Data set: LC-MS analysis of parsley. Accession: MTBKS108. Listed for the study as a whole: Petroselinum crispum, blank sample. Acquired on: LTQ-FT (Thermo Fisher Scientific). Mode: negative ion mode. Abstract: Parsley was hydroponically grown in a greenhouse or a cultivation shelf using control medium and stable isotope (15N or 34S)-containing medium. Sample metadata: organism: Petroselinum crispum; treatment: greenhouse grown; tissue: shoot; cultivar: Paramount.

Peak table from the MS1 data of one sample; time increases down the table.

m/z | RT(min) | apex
913.372 | 43.52 | 2.3e4
897.435 | 43.52 | 1.7e4
732.215 | 43.55 | 9.5e4
977.258 | 43.55 | 5.9e4
581.587 | 43.55 | 2.8e4
433.208 | 43.55 | 2.8e4
650.008 | 43.55 | 2.5e4
753.225 | 43.55 | 2.0e4
771.236 | 43.55 | 2.0e4
690.631 | 43.55 | 1.9e4
736.670 | 43.55 | 1.9e4
395.193 | 43.55 | 1.8e4
480.444 | 43.55 | 1.8e4
989.330 | 43.58 | 5.8e4
1059.320 | 43.58 | 5.6e4
349.187 | 43.58 | 2.1e4
1007.268 | 43.58 | 1.8e4
973.392 | 43.61 | 3.7e4
863.320 | 43.61 | 1.9e4
693.233 | 43.64 | 6.3e4
855.257 | 43.64 | 4.6e4
711.178 | 43.64 | 3.6e4
583.334 | 43.64 | 3.1e4
443.193 | 43.64 | 2.8e4
837.246 | 43.64 | 2.5e4
335.171 | 43.64 | 2.2e4
856.362 | 43.64 | 2.2e4
651.267 | 43.68 | 4.0e4
485.224 | 43.68 | 2.3e4
581.188 | 43.68 | 2.3e4
439.219 | 43.68 | 1.8e4
839.336 | 43.71 | 9.1e4
619.188 | 43.71 | 9.0e4
521.203 | 43.71 | 8.8e4
931.346 | 43.71 | 4.3e4
1089.330 | 43.71 | 2.3e4
413.146 | 43.71 | 2.2e4
649.235 | 43.71 | 1.9e4
639.157 | 43.75 | 6.3e4
355.086 | 43.75 | 5.8e4
